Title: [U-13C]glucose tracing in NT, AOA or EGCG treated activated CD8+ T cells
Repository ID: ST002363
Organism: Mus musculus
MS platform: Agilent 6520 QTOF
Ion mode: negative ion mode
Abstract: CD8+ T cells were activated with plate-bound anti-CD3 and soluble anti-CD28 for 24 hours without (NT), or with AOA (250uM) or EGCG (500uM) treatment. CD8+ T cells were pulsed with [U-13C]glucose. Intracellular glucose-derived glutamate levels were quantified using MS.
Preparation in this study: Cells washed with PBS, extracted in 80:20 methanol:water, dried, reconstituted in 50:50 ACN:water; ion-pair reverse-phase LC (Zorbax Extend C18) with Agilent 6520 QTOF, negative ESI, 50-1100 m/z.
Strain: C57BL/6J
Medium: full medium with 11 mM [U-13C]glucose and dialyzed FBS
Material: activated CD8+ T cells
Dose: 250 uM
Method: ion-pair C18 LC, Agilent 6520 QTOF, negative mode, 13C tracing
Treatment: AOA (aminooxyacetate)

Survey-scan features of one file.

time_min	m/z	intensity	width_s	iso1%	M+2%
1.84	279.164	5.4e4	1	15	-
1.84	337.205	4.8e4	1	20	-
1.84	395.256	2.8e4	1	26	-
1.84	473.283	2.7e4	1	32	8
1.84	321.211	2.6e4	1	20	-
1.84	351.220	2.4e4	1	19	-
1.84	226.994	2.3e4	1	7	28
1.84	409.273	1.8e4	1	28	-
1.84	421.229	1.4e4	1	20	-
1.84	285.000	1.1e4	2	-	-
1.84	513.017	1.0e4	1	-	-
1.84	115.003	1.0e4	1	16	-
1.84	481.010	9.9e3	2	14	47
1.84	423.286	9.4e3	1	-	-
1.84	531.009	9.4e3	1	20	45
1.84	399.008	8.9e3	2	15	63
1.84	449.006	8.9e3	2	15	51
1.84	545.019	8.5e3	2	22	54
1.84	417.002	8.3e3	2	-	-
1.84	563.015	7.7e3	2	21	58
1.84	595.018	7.7e3	2	22	49
1.84	577.020	7.3e3	1	20	62
1.84	499.005	7.2e3	2	19	-
1.84	627.022	7.0e3	2	24	51
1.84	445.018	6.9e3	1	-	-
1.84	365.235	6.9e3	1	-	-
1.84	467.002	6.6e3	2	15	-
1.84	559.021	6.4e3	2	26	-
1.84	645.017	6.4e3	2	19	53
1.84	541.020	6.3e3	2	-	-
1.84	609.021	6.3e3	2	21	72
1.84	613.014	6.2e3	2	24	54
1.84	509.018	6.2e3	1	-	-
1.84	549.007	6.0e3	2	-	-
1.84	591.022	5.9e3	1	23	86
1.84	623.022	5.8e3	2	-	-
1.84	235.003	5.7e3	2	-	-
1.84	493.011	5.5e3	2	-	-
1.84	497.007	5.5e3	2	-	-
1.84	659.022	5.5e3	1	-	-
1.84	641.020	5.5e3	1	-	-
1.84	491.017	5.3e3	1	-	-
1.84	631.008	5.1e3	1	25	-
1.84	605.021	4.9e3	2	-	-
1.84	663.013	4.9e3	1	-	-
1.84	677.021	4.8e3	1	-	-
1.84	539.015	4.8e3	2	-	-
1.84	517.005	4.8e3	2	-	-
1.84	599.009	4.7e3	2	22	-
1.84	265.149	3.6e5	1	14	5
1.84	309.175	4.5e4	1	16	-
1.84	381.237	3.3e4	1	21	-
1.84	194.989	3.3e4	1	-	-
1.84	353.206	3.0e4	1	22	10
1.84	117.018	2.9e4	1	-	-
1.84	130.992	2.6e4	1	-	-
1.84	187.007	2.4e4	1	-	-
1.84	367.221	1.3e4	1	-	-
1.84	425.261	1.2e4	1	25	14
1.84	168.991	8.8e3	2	-	-
1.84	185.007	8.6e3	1	-	-
1.84	307.113	8.0e3	1	-	-
1.84	411.250	7.3e3	1	-	-
1.84	439.274	6.7e3	1	-	-
1.84	573.019	4.8e3	2	-	-
1.84	325.185	3.8e5	1	21	6
1.84	339.201	2.5e5	1	20	6
1.84	176.998	1.4e4	1	-	-
1.84	397.230	1.1e4	1	19	-
1.84	270.025	4.9e3	1	-	-
1.84	135.971	4.7e3	1	-	-
1.85	311.169	3.2e5	1	19	6
1.85	297.153	9.3e4	1	18	6
1.85	118.993	2.1e4	1	-	-
1.85	315.137	8.9e3	1	-	-
1.85	134.963	6.8e3	1	-	-
1.85	283.111	3.3e4	1	13	-
1.86	144.992	3.7e4	1	-	-
1.86	103.004	6.0e3	2	-	-
1.86	129.019	1.5e4	1	-	-
1.90	112.986	1.4e6	7	2	1
1.90	68.996	3.2e5	7	-	-
1.90	226.979	4.5e4	4	5	-
1.97	115.003	2.7e4	1	4	-
1.97	71.013	5.2e3	1	-	-
1.97	216.983	4.7e3	1	-	-
1.98	202.996	5.0e3	2	-	-
1.98	100.961	4.2e5	2	-	-
2.00	139.006	1.5e4	2	5	6
2.04	192.048	7.0e3	2	-	-
2.04	333.091	5.4e3	2	20	-
2.08	103.039	5.3e3	3	-	-
2.17	144.992	8.8e3	4	-	-
2.22	218.103	1.4e4	34	-	-
2.37	61.988	5.5e3	33	-	-
2.48	149.994	1.2e4	105	-	-
2.77	248.972	3.9e4	100	4	-
2.99	115.000	4.9e3	9	-	-
3.09	296.986	4.8e3	29	-	-
3.38	194.102	4.6e3	15	-	-
3.42	117.019	1.2e4	6	-	-
3.42	194.990	7.7e3	24	-	-
3.44	130.993	6.7e3	20	-	-
3.47	176.998	5.0e3	44	-	-
3.50	296.988	4.9e3	24	-	-
3.51	145.002	1.1e4	18	-	-
3.52	162.987	5.3e3	7	-	-
3.53	118.992	4.7e3	9	-	-
3.55	144.923	8.4e3	79	-	-
3.57	100.933	2.0e4	25	-	-
3.64	115.000	5.5e3	9	-	-
3.73	339.200	5.5e3	4	23	10
3.73	112.986	8.5e5	17	2	-
3.73	68.996	2.1e5	18	1	-
3.73	226.984	1.2e4	6	-	-
3.74	325.185	1.2e4	4	23	8
3.76	311.169	1.4e4	3	21	7
3.77	170.992	5.9e3	17	-	-
3.77	297.153	5.6e3	3	19	-
3.78	133.050	2.6e4	11	7	-
3.83	219.106	5.4e3	5	-	-
3.84	103.004	5.2e3	11	-	-
3.85	218.103	5.3e4	5	-	-
3.86	161.045	4.9e3	13	-	-
3.87	165.018	6.2e3	10	-	-
3.87	119.034	1.6e4	10	-	-
3.88	307.112	1.6e4	4	19	-
3.90	100.960	4.8e4	6	-	-
3.91	454.110	5.2e3	2	-	-
3.95	128.035	5.2e5	11	6	1
3.95	269.131	5.7e3	2	18	-
3.95	257.077	3.1e4	5	14	-
3.96	247.062	1.2e4	4	12	-
4.04	61.988	1.4e4	14	-	-
4.05	147.029	4.0e4	7	7	6
4.05	447.135	1.7e4	9	23	12
4.05	129.023	4.6e3	3	-	-
4.09	233.047	5.6e3	5	26	-
4.12	371.059	7.5e3	2	21	-
4.12	301.121	4.7e3	2	13	-
4.24	177.022	5.5e3	2	-	-
4.25	175.017	1.2e4	2	-	-
4.25	134.017	8.7e3	10	-	-
4.25	173.009	7.9e3	2	-	-
4.26	353.049	3.7e4	2	23	8
4.27	115.002	6.7e3	7	15	-
4.27	133.014	7.8e4	8	-	-
4.27	135.021	2.4e4	8	-	-
4.27	136.024	1.1e4	8	-	-
4.29	447.135	9.7e4	2	20	6
4.31	112.986	3.1e5	63	-	-
4.31	68.996	7.5e4	63	-	-
4.31	117.017	4.8e3	6	-	-
4.33	174.040	1.2e4	3	-	-
4.36	128.015	6.2e3	7	-	-
4.37	113.989	7.3e3	63	-	-
4.40	273.127	1.7e4	6	27	-
4.56	128.010	6.8e3	8	-	-
4.61	226.994	8.4e3	6	10	35
4.62	305.012	5.5e3	6	12	-
4.65	498.289	7.4e3	2	30	-
4.65	588.330	5.3e3	3	33	-
4.65	568.361	2.1e4	3	37	9
4.67	566.346	2.0e4	3	30	-
4.71	540.331	4.5e4	3	29	7
4.71	543.340	7.3e3	3	30	15
4.74	568.361	1.8e4	2	37	8
4.75	480.308	5.8e3	4	-	-
4.75	566.346	2.0e4	2	32	-
4.78	540.331	4.7e4	2	26	7
4.78	543.340	7.5e3	2	28	-
4.81	175.024	2.0e4	5	8	-
4.87	149.045	1.5e4	8	10	-
5.09	265.048	1.8e4	4	12	-
5.11	139.043	5.3e3	7	-	-
5.15	524.244	7.1e3	2	39	34
5.19	289.070	6.6e3	4	14	8
5.19	1033.988	8.0e3	26	26	-
5.23	157.036	1.1e4	4	-	-
5.23	966.001	5.9e3	34	-	-
5.24	248.967	7.5e3	21	-	-
5.26	130.087	7.2e3	3	10	-
5.28	124.991	1.2e4	2	6	6
5.30	196.072	5.3e3	2	-	-
5.31	194.029	4.8e3	5	-	-
5.31	191.019	2.3e4	4	16	-
5.31	193.026	1.8e4	5	-	-
5.32	195.033	7.0e3	6	-	-
5.42	162.839	1.2e4	19	-	-
5.42	179.056	8.3e3	8	-	-
5.43	955.975	1.4e4	20	22	35
5.51	160.842	1.3e4	19	-	-
5.55	197.808	2.6e4	15	3	50
5.55	195.811	2.0e4	15	-	-
5.57	274.072	8.0e3	4	15	44
5.61	634.423	7.0e3	3	-	-
5.62	110.899	1.2e5	13	-	-
5.62	334.696	2.7e4	4	-	-
5.62	482.562	1.6e4	3	-	-
5.62	408.629	1.3e4	4	-	-
5.62	780.293	1.0e4	3	20	87
5.62	704.361	8.5e3	3	-	-
5.62	708.355	7.4e3	3	-	-
5.62	628.431	7.3e3	3	-	-
5.62	404.634	5.4e3	4	-	-
5.62	784.287	5.1e3	3	-	-
5.62	108.902	1.7e5	13	-	-
5.62	332.698	3.4e4	4	-	-
5.62	258.765	2.7e4	5	-	-
5.62	112.896	2.7e4	5	-	-
5.62	256.768	1.8e4	4	-	-
5.62	330.701	1.7e4	4	-	-
5.62	556.495	1.4e4	3	-	-
5.62	480.564	1.3e4	3	-	-
5.62	406.632	1.3e4	4	-	-
5.62	336.693	1.2e4	4	-	-
5.62	630.428	1.1e4	3	-	-
5.62	182.835	1.1e4	5	-	-
5.62	1004.090	1.0e4	3	12	87
5.62	554.498	1.0e4	3	-	-
5.62	632.425	9.9e3	3	-	-
5.62	1002.093	8.4e3	3	16	-
5.62	778.294	8.1e3	3	21	-
5.62	410.626	7.5e3	4	-	-
5.62	560.490	7.4e3	3	-	-
5.62	486.557	6.0e3	3	-	-
5.62	1008.086	5.7e3	3	13	54
5.62	186.829	5.5e3	5	-	-
5.62	478.568	5.2e3	3	-	-
5.62	854.225	5.1e3	3	10	97
5.62	1000.095	5.0e3	3	15	-
5.62	702.365	4.6e3	3	-	-
5.63	260.762	1.6e4	5	-	-
5.63	184.832	1.2e4	5	-	-
5.63	558.492	1.1e4	3	-	-
5.63	484.559	1.1e4	3	-	-
5.63	706.358	9.1e3	3	-	-
5.63	262.760	5.5e3	5	-	-
5.64	316.724	4.6e3	11	-	-
5.69	118.931	6.1e3	6	-	-
5.82	199.805	1.1e4	7	-	-
5.83	195.811	1.6e4	8	-	-
5.84	197.808	2.2e4	8	-	-
5.88	160.842	1.6e4	7	-	-
5.88	162.839	1.6e4	7	-	-
5.89	164.836	5.3e3	7	-	-
5.89	955.977	1.2e4	9	-	-
5.91	112.986	1.1e5	9	-	-
5.91	68.996	2.8e4	9	2	-
5.95	734.471	8.1e3	6	-	-
5.95	738.466	7.5e3	6	-	-
5.96	676.512	1.4e4	5	31	-
5.97	674.514	6.5e3	6	31	-
5.97	384.719	1.8e4	6	-	-
5.97	647.533	5.1e3	5	-	-
5.97	502.635	2.4e4	5	-	-
5.97	500.637	1.9e4	5	3	-
5.97	208.845	1.9e4	6	-	-
5.97	446.672	1.6e4	6	-	-
5.97	324.764	1.5e4	6	-	-
5.97	506.629	8.6e3	6	-	-
5.97	650.530	5.0e3	5	-	-
5.98	852.387	9.7e3	5	-	-
5.98	736.467	9.6e3	6	-	-
5.98	972.299	6.8e3	6	24	64
5.98	624.551	4.8e3	5	-	-
5.98	442.678	2.2e4	6	-	-
5.98	560.594	2.1e4	6	-	-
5.98	618.553	1.9e4	5	-	-
5.98	504.632	1.7e4	6	-	-
5.98	678.509	1.5e4	5	24	-
5.98	622.548	1.1e4	6	-	-
5.98	616.555	1.0e4	6	36	-
5.98	850.389	6.4e3	5	35	-
5.98	648.531	5.8e3	5	-	-
5.98	682.508	5.2e3	5	-	-
5.99	92.928	8.2e4	6	-	-
5.99	266.805	4.8e4	6	-	-
5.99	326.761	3.0e4	6	-	-
5.99	328.758	2.4e4	6	-	-
5.99	794.427	1.9e4	5	20	84
5.99	272.796	1.6e4	6	-	-
5.99	564.587	1.1e4	6	-	-
5.99	854.384	9.7e3	5	28	67
5.99	1030.258	7.0e3	5	24	72
5.99	498.640	6.3e3	6	-	-
5.99	800.426	5.1e3	5	-	-
5.99	268.802	8.0e4	6	-	-
5.99	152.884	3.2e4	6	-	-
5.99	444.676	2.4e4	6	-	-
5.99	562.591	1.8e4	6	-	-
5.99	558.596	1.5e4	5	-	-
5.99	792.430	1.4e4	5	27	-
5.99	212.839	1.3e4	6	-	-
5.99	382.722	8.3e3	6	-	-
5.99	912.342	6.6e3	5	40	75
5.99	790.433	5.6e3	5	-	-
5.99	556.599	4.8e3	5	-	-
5.99	94.925	5.2e4	6	-	-
5.99	270.799	5.2e4	6	-	-
5.99	150.887	3.1e4	6	-	-
5.99	210.843	2.5e4	6	-	-
5.99	620.550	1.8e4	6	22	-
5.99	96.922	1.5e4	6	-	-
5.99	330.755	1.1e4	6	-	-
5.99	798.423	1.0e4	5	-	-
5.99	968.305	7.1e3	5	33	-
5.99	649.530	6.3e3	5	-	-
5.99	1026.263	6.2e3	5	-	-
5.99	619.552	6.0e3	5	-	-
6.00	386.716	1.8e4	6	-	-
6.00	154.881	1.1e4	6	-	-
6.00	440.681	8.1e3	6	-	-
6.00	1028.260	8.1e3	5	-	-
6.00	970.301	8.0e3	5	28	-
6.00	448.669	6.5e3	6	-	-
6.00	910.346	5.7e3	5	-	-
6.00	680.507	1.0e4	6	20	-
6.00	388.713	9.2e3	6	-	-
6.02	452.706	6.6e3	6	-	-
6.02	454.704	6.0e3	4	-	-
6.02	510.664	5.4e3	2	-	-
6.02	512.662	5.1e3	2	-	-
6.02	570.619	5.0e3	1	-	-
6.02	802.441	4.7e3	3	-	-
6.02	278.830	1.6e4	1	-	-
6.02	276.832	1.3e4	1	-	-
6.02	280.826	6.8e3	1	-	-
6.02	336.789	6.4e3	6	-	-
6.02	338.785	5.0e3	1	-	-
6.02	394.748	5.0e3	6	-	-
6.02	286.861	1.1e4	1	-	-
6.02	288.858	9.8e3	1	-	-
6.02	218.874	7.0e3	1	-	-
6.02	220.870	7.0e3	1	-	-
6.02	346.816	4.9e3	1	-	-
6.03	102.957	4.3e4	2	-	-
6.03	104.954	1.5e4	2	-	-
6.03	296.890	1.3e4	1	-	-
6.03	228.902	9.5e3	1	-	-
6.03	298.887	8.7e3	1	-	-
6.03	230.899	6.3e3	1	-	-
6.03	354.849	5.0e3	1	-	-
6.03	356.845	4.6e3	1	-	-
6.03	500.852	8.3e3	1	-	-
6.03	432.865	7.1e3	1	-	-
6.03	364.876	6.7e3	1	-	-
6.03	170.943	6.1e3	2	-	-
6.03	502.849	5.0e3	2	-	-
6.04	238.931	2.2e4	2	-	-
6.04	306.919	2.1e4	3	6	33
6.04	374.906	1.5e4	4	-	-
6.04	240.929	7.3e3	2	-	-
6.04	568.839	7.1e3	2	-	-
6.04	636.827	6.6e3	1	14	65
6.04	704.814	6.0e3	1	-	-
6.04	772.800	5.9e3	1	-	-
6.04	570.838	5.0e3	1	-	-
6.04	706.812	4.8e3	1	14	20
6.04	442.894	1.5e4	4	9	35
6.04	510.882	1.5e4	5	9	38
6.04	646.856	1.3e4	6	-	-
6.04	648.853	4.8e3	6	-	-
6.04	578.869	1.5e4	5	10	35
6.05	782.832	1.2e4	6	24	35
6.05	986.795	5.1e3	6	40	39
6.06	714.843	1.2e4	6	19	-
6.06	850.819	8.9e3	6	-	-
6.06	918.804	6.7e3	2	33	41
6.15	589.901	8.2e3	12	45	-
6.16	248.961	1.1e5	20	-	-
6.16	452.923	7.8e4	19	8	-
6.16	520.911	7.5e4	19	-	-
6.16	962.832	9.7e3	11	-	-
6.17	316.948	9.7e4	20	-	-
6.17	384.935	7.2e4	19	7	-
6.17	724.873	4.6e4	13	13	-
6.17	826.856	1.2e4	11	-	-
6.17	656.886	5.1e4	14	11	5
6.17	928.837	2.7e4	12	-	-
6.17	1064.812	1.6e4	10	21	-
6.17	1234.782	5.4e3	9	29	-
6.18	1132.800	1.3e4	10	-	-
6.18	521.914	6.9e3	13	47	-
6.18	861.853	5.9e3	10	-	-
6.19	792.862	4.5e4	12	-	-
6.19	758.868	9.3e3	11	16	-
6.19	588.898	7.6e4	14	-	-
6.19	1030.819	8.0e3	10	-	-
6.19	1166.795	6.5e3	10	-	-
6.20	1336.763	6.2e3	9	-	-
6.20	860.849	3.5e4	12	-	-
6.20	996.824	2.0e4	11	-	-
6.20	929.842	5.0e3	10	33	-
6.20	1404.750	5.0e3	9	-	-
6.21	793.865	6.4e3	11	-	-
6.21	249.964	5.1e3	19	-	-
6.21	1200.788	9.9e3	10	-	-
6.21	1268.776	8.1e3	10	-	-
6.21	1098.807	6.9e3	10	-	-
